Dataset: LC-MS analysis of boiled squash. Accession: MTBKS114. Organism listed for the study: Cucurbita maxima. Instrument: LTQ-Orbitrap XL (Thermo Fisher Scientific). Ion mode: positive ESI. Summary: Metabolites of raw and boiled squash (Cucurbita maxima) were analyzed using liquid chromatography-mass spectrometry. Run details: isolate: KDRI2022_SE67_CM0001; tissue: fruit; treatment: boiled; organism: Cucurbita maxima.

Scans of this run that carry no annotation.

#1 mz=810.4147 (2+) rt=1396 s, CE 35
# intense (33-100%)
736.535; 680.535
# moderate (8-33%)
679.788; 1164.501; 666.226; 788.038; 737.418; 722.670; 1165.501; 1221.495; 1065.463
# faint (0-8%)
793.544; 1222.466; 727.670

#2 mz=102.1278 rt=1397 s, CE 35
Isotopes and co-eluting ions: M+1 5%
# intense (33-100%)
74.044
# moderate (8-33%)
60.021; 85.098
# faint (0-8%)
84.063; 56.049

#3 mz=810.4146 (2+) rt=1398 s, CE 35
# intense (33-100%)
736.350; 737.061; 679.779; 680.476; 1164.512
# moderate (8-33%)
666.071; 787.806; 1165.558; 722.442; 788.579; 1221.547; 793.159; 723.221; 727.697

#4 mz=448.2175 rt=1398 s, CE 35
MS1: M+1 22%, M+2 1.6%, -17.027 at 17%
# intense (33-100%)
430.301; 268.715
# moderate (8-33%)
251.095; 233.113; 195.173; 413.086; 431.068; 300.991; 367.130; 428.887; 215.001
# faint (0-8%)
344.260; 139.090; 403.480

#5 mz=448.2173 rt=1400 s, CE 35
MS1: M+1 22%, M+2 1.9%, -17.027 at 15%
# intense (33-100%)
268.754; 430.287
# moderate (8-33%)
251.065; 233.103; 412.971
# faint (0-8%)
205.098; 250.243; 143.123; 428.452

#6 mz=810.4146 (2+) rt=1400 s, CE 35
# intense (33-100%)
736.526; 679.796
# moderate (8-33%)
1164.512; 788.054; 666.045; 1221.452; 680.442; 722.533; 1065.404; 735.876
# faint (0-8%)
801.568; 1165.595; 793.500; 727.760

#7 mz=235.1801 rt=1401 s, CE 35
# intense (33-100%)
86.055
# faint (0-8%)
87.070

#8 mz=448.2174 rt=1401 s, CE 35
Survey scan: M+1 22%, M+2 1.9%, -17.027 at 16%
# intense (33-100%)
268.994; 430.275; 250.948
# moderate (8-33%)
268.216; 233.130; 412.922
# faint (0-8%)
205.160; 143.066; 215.093

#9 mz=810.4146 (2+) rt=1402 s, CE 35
# intense (33-100%)
736.546; 679.834
# moderate (8-33%)
1164.481; 788.113; 722.587; 1221.521; 665.820; 680.455; 793.088
# faint (0-8%)
1065.537; 1165.558; 994.399; 801.666; 727.684

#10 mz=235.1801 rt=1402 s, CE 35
# intense (33-100%)
86.043
# faint (0-8%)
87.081

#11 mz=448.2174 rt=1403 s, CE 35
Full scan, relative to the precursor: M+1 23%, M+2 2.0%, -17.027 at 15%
# intense (33-100%)
268.880; 430.298
# moderate (8-33%)
251.114; 233.042; 268.140; 413.103
# faint (0-8%)
205.132; 412.251; 143.051; 215.195; 429.065; 173.209

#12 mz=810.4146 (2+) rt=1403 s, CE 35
# intense (33-100%)
736.536; 679.817
# moderate (8-33%)
1164.473; 722.556; 787.767; 665.808; 1065.410; 1221.577; 735.870; 680.450; 793.168
# faint (0-8%)
1165.551; 801.611; 994.337

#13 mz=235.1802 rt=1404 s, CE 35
# intense (33-100%)
86.025
# faint (0-8%)
87.090

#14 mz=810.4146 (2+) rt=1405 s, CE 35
# intense (33-100%)
736.384; 737.033; 680.523; 679.811
# moderate (8-33%)
1164.557; 666.085; 1165.519; 722.382; 787.906; 723.123; 788.537; 1065.359; 1221.526; 793.243

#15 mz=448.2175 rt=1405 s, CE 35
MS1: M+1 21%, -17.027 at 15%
# intense (33-100%)
430.229; 195.148; 269.266
# moderate (8-33%)
389.392; 349.100; 412.940; 380.158; 420.076; 233.119; 300.978; 431.097; 205.054; 428.852; 402.968

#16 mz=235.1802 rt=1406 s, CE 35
# intense (33-100%)
86.047
# faint (0-8%)
87.129

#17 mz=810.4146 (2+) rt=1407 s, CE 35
# intense (33-100%)
736.542; 680.112
# moderate (8-33%)
1164.495; 737.497; 788.038; 666.078; 1165.482; 722.569; 1065.413; 793.550
# faint (0-8%)
681.068; 1221.480; 1222.635; 727.768

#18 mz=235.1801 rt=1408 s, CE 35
# intense (33-100%)
86.040
# faint (0-8%)
87.036

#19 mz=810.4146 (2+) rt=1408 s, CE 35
# intense (33-100%)
736.396; 737.034; 679.984
# moderate (8-33%)
1164.501; 666.064; 788.124; 722.650; 1165.534; 680.996; 1221.404; 1065.384; 793.206; 1222.573
# faint (0-8%)
1066.411

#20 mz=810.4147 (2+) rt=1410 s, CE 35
# intense (33-100%)
736.314; 680.052; 737.064; 1164.501
# moderate (8-33%)
788.085; 722.532; 1165.500; 1221.568; 665.938; 666.693; 1065.437; 681.013; 1066.507; 793.337

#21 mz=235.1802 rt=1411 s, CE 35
# intense (33-100%)
86.032
# faint (0-8%)
87.101

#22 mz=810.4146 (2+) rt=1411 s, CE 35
# intense (33-100%)
736.577
# moderate (8-33%)
680.542; 679.766; 1164.505; 788.068; 722.627; 666.054; 737.399; 1165.488; 1221.527; 1065.439
# faint (0-8%)
793.238; 1222.562; 788.971

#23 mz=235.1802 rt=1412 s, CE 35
# intense (33-100%)
86.045
# faint (0-8%)
87.050

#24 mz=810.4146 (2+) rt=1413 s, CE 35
# intense (33-100%)
736.350; 737.060; 679.782; 680.396
# moderate (8-33%)
788.111; 1164.572; 722.617; 666.138; 1165.494; 1221.430; 681.091; 1065.427; 1066.440; 1222.494

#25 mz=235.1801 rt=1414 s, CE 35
# intense (33-100%)
86.048
# faint (0-8%)
87.090

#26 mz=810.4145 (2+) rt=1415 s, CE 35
# intense (33-100%)
736.566
# moderate (8-33%)
679.779; 680.490; 1164.484; 737.521; 722.649; 788.570; 665.805; 666.497; 1165.556; 1221.556
# faint (0-8%)
787.791; 1065.481; 727.637

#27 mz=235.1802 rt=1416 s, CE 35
# intense (33-100%)
86.061
# faint (0-8%)
87.061

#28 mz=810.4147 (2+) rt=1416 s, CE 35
# intense (33-100%)
736.600; 680.481
# moderate (8-33%)
679.807; 1164.560; 722.632; 737.496; 666.055; 1165.535; 787.812; 788.680; 1221.609
# faint (0-8%)
1065.503; 1222.523; 793.127

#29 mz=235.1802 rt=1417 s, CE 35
# intense (33-100%)
86.010
# faint (0-8%)
87.045

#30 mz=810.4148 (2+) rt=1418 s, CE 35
# intense (33-100%)
736.538; 679.770
# moderate (8-33%)
680.534; 1164.469; 737.459; 788.106; 722.610; 1165.494; 665.872; 1221.423
# faint (0-8%)
1065.392; 666.529; 1222.527; 793.245

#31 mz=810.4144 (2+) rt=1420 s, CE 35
# intense (33-100%)
736.331; 680.022; 737.041; 1164.481
# moderate (8-33%)
1165.549; 787.854; 788.615; 1065.479; 722.447; 723.107; 665.859; 1221.495; 680.930; 793.313

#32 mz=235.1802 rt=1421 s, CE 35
# intense (33-100%)
85.995
# faint (0-8%)
87.091

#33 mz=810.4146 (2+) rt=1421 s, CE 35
# intense (33-100%)
736.532; 679.859
# moderate (8-33%)
1164.471; 680.520; 737.423; 666.125; 788.582; 1165.523; 787.814; 1221.494; 1065.419; 722.386; 793.485
# faint (0-8%)
723.115

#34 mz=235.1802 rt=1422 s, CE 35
# intense (33-100%)
86.053
# faint (0-8%)
87.052

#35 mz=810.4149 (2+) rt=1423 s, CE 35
# intense (33-100%)
736.552; 679.760
# moderate (8-33%)
680.560; 1164.485; 737.467; 722.614; 1165.521; 787.926; 666.574; 665.884; 1065.471; 1221.555
# faint (0-8%)
788.615; 1222.594

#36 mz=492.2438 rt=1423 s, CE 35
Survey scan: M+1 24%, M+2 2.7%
# intense (33-100%)
209.128
# faint (0-8%)
167.200; 151.155; 456.892; 474.475

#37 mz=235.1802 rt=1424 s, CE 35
# intense (33-100%)
86.069
# faint (0-8%)
87.045

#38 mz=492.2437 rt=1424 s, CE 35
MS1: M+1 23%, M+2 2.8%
# intense (33-100%)
209.100
# faint (0-8%)
167.204; 151.073; 474.867

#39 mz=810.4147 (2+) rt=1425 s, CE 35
# intense (33-100%)
736.302; 679.954
# moderate (8-33%)
736.909; 1164.431; 665.950; 787.825; 722.502; 1221.497; 1065.422; 793.143; 1165.488; 801.703
# faint (0-8%)
994.347; 788.517

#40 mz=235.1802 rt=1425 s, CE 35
# intense (33-100%)
86.068
# faint (0-8%)
87.067

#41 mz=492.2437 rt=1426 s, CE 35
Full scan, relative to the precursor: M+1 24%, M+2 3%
# intense (33-100%)
209.130
# faint (0-8%)
167.091; 151.099

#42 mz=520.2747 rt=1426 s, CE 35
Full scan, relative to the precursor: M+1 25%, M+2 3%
# intense (33-100%)
209.077
# faint (0-8%)
457.103; 167.154; 475.118; 151.168; 439.171; 393.310; 481.491; 191.077; 210.131

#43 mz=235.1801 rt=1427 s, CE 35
# intense (33-100%)
86.059
# faint (0-8%)
87.110

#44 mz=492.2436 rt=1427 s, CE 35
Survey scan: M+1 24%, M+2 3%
# intense (33-100%)
209.135
# faint (0-8%)
167.202; 151.092

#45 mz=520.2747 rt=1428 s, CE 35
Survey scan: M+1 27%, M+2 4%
# intense (33-100%)
209.135
# faint (0-8%)
475.138; 457.174; 210.160; 227.093; 439.086; 393.373; 151.154; 191.160

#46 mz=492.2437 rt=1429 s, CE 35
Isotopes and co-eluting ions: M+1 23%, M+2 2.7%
# intense (33-100%)
209.107
# faint (0-8%)
167.185; 151.139

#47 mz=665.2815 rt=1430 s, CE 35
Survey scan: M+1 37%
# intense (33-100%)
647.071
# moderate (8-33%)
615.211; 633.041

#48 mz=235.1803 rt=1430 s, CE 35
# intense (33-100%)
86.048
# faint (0-8%)
87.018

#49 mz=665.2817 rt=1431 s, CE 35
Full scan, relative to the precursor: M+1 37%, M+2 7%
# intense (33-100%)
647.061
# moderate (8-33%)
615.218; 633.240
# faint (0-8%)
648.157; 632.562

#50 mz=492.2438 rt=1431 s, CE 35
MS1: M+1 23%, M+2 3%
# intense (33-100%)
209.187
# faint (0-8%)
483.493; 167.116; 474.049; 151.152; 457.177; 456.251; 284.978; 227.112; 416.902

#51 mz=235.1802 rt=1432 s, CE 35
# intense (33-100%)
86.045
# faint (0-8%)
87.056

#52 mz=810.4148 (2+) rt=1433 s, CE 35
# intense (33-100%)
736.430; 737.078; 679.846; 680.585
# moderate (8-33%)
1164.522; 788.112; 666.109; 1165.500; 722.328; 1221.532; 1065.461; 723.130; 793.842; 727.669

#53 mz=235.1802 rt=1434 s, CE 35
# intense (33-100%)
86.055
# faint (0-8%)
87.012

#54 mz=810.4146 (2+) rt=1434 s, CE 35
# intense (33-100%)
736.351; 737.030; 679.847; 680.551
# moderate (8-33%)
1164.502; 788.037; 666.242; 722.618; 1165.459; 1065.469; 1221.515; 728.198; 1222.527; 793.594

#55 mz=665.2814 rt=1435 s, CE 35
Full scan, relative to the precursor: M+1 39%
# intense (33-100%)
647.175
# moderate (8-33%)
615.237; 633.098; 646.568
# faint (0-8%)
614.605

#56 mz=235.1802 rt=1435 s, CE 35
# intense (33-100%)
86.044
# faint (0-8%)
87.065

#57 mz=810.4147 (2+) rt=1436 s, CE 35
# intense (33-100%)
736.610; 680.497; 679.805
# moderate (8-33%)
1164.471; 737.437; 666.196; 722.659; 1165.495; 787.815; 788.540; 1221.523; 1065.402
# faint (0-8%)
735.815; 728.073

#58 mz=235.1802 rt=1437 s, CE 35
# intense (33-100%)
86.064
# faint (0-8%)
87.053

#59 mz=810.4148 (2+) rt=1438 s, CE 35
# intense (33-100%)
736.585; 680.045
# moderate (8-33%)
1164.532; 1165.449; 737.443; 787.818; 1221.521; 723.090; 788.584; 1065.418; 665.852; 666.572; 722.372
# faint (0-8%)
1222.553

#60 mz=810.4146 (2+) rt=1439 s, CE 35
# intense (33-100%)
736.314; 680.061; 737.067
# moderate (8-33%)
1164.502; 666.069; 1165.479; 787.896; 788.579; 1221.567; 1065.422; 722.339; 723.059; 680.953; 793.121

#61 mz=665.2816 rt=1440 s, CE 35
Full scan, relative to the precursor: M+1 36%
# intense (33-100%)
647.082
# moderate (8-33%)
615.135; 633.121

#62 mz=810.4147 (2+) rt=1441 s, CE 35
# intense (33-100%)
736.564
# moderate (8-33%)
680.628; 679.834; 1164.519; 722.627; 737.499; 1165.593; 788.621; 787.850; 1221.524; 665.905; 1065.497
# faint (0-8%)
666.554; 793.654

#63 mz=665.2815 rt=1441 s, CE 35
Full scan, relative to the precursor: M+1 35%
# intense (33-100%)
647.064
# moderate (8-33%)
615.153; 633.159
# faint (0-8%)
632.427

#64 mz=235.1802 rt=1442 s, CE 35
# intense (33-100%)
86.052
# faint (0-8%)
87.084

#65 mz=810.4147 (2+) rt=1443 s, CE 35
# intense (33-100%)
736.362; 737.060; 679.832; 680.535
# moderate (8-33%)
666.058; 1164.504; 788.051; 722.589; 1165.588; 793.204; 1221.577; 1065.444; 728.023; 1222.509

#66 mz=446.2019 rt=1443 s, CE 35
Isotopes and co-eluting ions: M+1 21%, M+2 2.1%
# intense (33-100%)
411.005; 307.024
# moderate (8-33%)
288.898; 410.371; 162.931
# faint (0-8%)
306.208; 271.052; 428.207; 145.028; 428.885

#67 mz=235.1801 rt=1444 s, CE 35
# intense (33-100%)
86.060
# faint (0-8%)
87.044

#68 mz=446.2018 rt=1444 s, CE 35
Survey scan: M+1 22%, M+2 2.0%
# intense (33-100%)
411.047; 307.049
# moderate (8-33%)
288.883; 410.390; 163.070; 306.266
# faint (0-8%)
428.518; 270.982; 144.856

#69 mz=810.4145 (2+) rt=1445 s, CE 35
# intense (33-100%)
736.454; 679.931
# moderate (8-33%)
1164.508; 665.979; 722.571; 787.830; 1221.534; 1065.434
# faint (0-8%)
1165.519; 801.652; 793.177; 788.504; 994.343; 727.707

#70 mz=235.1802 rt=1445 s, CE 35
# intense (33-100%)
86.007
# faint (0-8%)
87.049

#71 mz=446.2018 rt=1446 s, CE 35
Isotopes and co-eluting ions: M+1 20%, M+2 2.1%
# intense (33-100%)
411.036; 307.038
# moderate (8-33%)
288.909; 410.422; 162.968
# faint (0-8%)
428.719; 144.880; 271.084

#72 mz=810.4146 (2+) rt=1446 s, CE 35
# intense (33-100%)
736.473; 679.763
# moderate (8-33%)
1164.512; 788.183; 666.053; 680.423; 722.522; 1221.583; 1065.437
# faint (0-8%)
793.522; 1165.487; 801.662; 994.386; 727.665

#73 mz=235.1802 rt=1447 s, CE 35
# intense (33-100%)
86.050
# faint (0-8%)
87.045

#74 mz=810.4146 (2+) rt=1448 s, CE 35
# intense (33-100%)
736.343; 737.158; 679.890; 680.542; 1164.544
# moderate (8-33%)
788.107; 666.065; 1165.531; 722.418; 1065.468; 723.078; 1221.642; 793.125; 1066.459

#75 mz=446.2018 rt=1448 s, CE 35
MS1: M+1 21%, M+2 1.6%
# intense (33-100%)
410.908; 306.980
# moderate (8-33%)
289.060; 163.011; 410.190
# faint (0-8%)
306.340; 271.002; 288.321; 145.111

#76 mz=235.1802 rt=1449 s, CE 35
# intense (33-100%)
86.065
# faint (0-8%)
87.047

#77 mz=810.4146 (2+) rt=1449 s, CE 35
# intense (33-100%)
736.276; 737.041; 679.857; 680.581; 1164.521
# moderate (8-33%)
788.052; 1165.529; 1221.547; 666.498; 723.086; 665.821; 722.386; 1065.443; 793.640

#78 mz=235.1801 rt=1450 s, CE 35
# intense (33-100%)
86.072
# faint (0-8%)
87.062

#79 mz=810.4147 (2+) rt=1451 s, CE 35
# intense (33-100%)
736.344; 737.077; 679.805; 680.530
# moderate (8-33%)
1164.500; 1165.542; 787.852; 723.078; 666.580; 1065.481; 1221.515; 788.556; 793.173; 665.811

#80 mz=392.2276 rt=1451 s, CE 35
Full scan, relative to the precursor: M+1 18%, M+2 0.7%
# intense (33-100%)
195.086
# moderate (8-33%)
374.918; 135.053
# faint (0-8%)
356.668; 374.281; 177.134; 149.066; 213.100

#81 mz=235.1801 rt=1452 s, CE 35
# intense (33-100%)
86.070
# faint (0-8%)
87.122

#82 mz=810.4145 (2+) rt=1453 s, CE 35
# intense (33-100%)
736.573; 679.814
# moderate (8-33%)
680.550; 1164.497; 737.468; 666.114; 722.613; 1165.521; 788.520; 1221.446; 787.832
# faint (0-8%)
1222.525; 793.521; 1065.356

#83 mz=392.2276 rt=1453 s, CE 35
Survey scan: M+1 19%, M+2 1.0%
# intense (33-100%)
195.095
# moderate (8-33%)
374.804; 135.082
# faint (0-8%)
356.680; 177.150; 373.952; 212.958; 149.190

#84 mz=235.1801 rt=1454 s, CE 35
# intense (33-100%)
86.061
# faint (0-8%)
87.116

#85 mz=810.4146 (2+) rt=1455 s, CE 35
# intense (33-100%)
736.372; 737.044; 679.786; 680.562
# moderate (8-33%)
1164.556; 666.176; 788.060; 1165.529; 723.083; 1221.478; 1065.458; 722.426; 1222.513
# faint (0-8%)
793.762

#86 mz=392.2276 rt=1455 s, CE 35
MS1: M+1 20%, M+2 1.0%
# intense (33-100%)
195.093
# moderate (8-33%)
374.986; 135.106
# faint (0-8%)
374.173; 356.213; 149.026; 212.971; 357.068

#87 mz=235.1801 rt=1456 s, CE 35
# intense (33-100%)
86.065
# faint (0-8%)
87.044

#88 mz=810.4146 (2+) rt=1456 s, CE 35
# intense (33-100%)
736.533
# moderate (8-33%)
679.844; 680.553; 1164.536; 737.439; 666.092; 722.666; 787.761; 1165.529; 788.508; 1221.559; 1065.493; 793.546
# faint (0-8%)
1222.552

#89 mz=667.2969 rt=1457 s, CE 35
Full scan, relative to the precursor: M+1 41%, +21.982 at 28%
# intense (33-100%)
635.206; 510.172
# moderate (8-33%)
452.291; 478.203; 617.171
# faint (0-8%)
496.029; 401.179; 599.284; 591.323; 575.266; 649.146; 607.242

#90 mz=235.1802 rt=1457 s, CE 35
# intense (33-100%)
86.025
# faint (0-8%)
87.129

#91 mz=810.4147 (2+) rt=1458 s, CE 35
# intense (33-100%)
736.569; 679.839
# moderate (8-33%)
680.603; 1164.473; 788.154; 722.539; 737.454; 1165.538; 1065.445; 665.864; 1221.536
# faint (0-8%)
666.532; 793.575; 1222.655
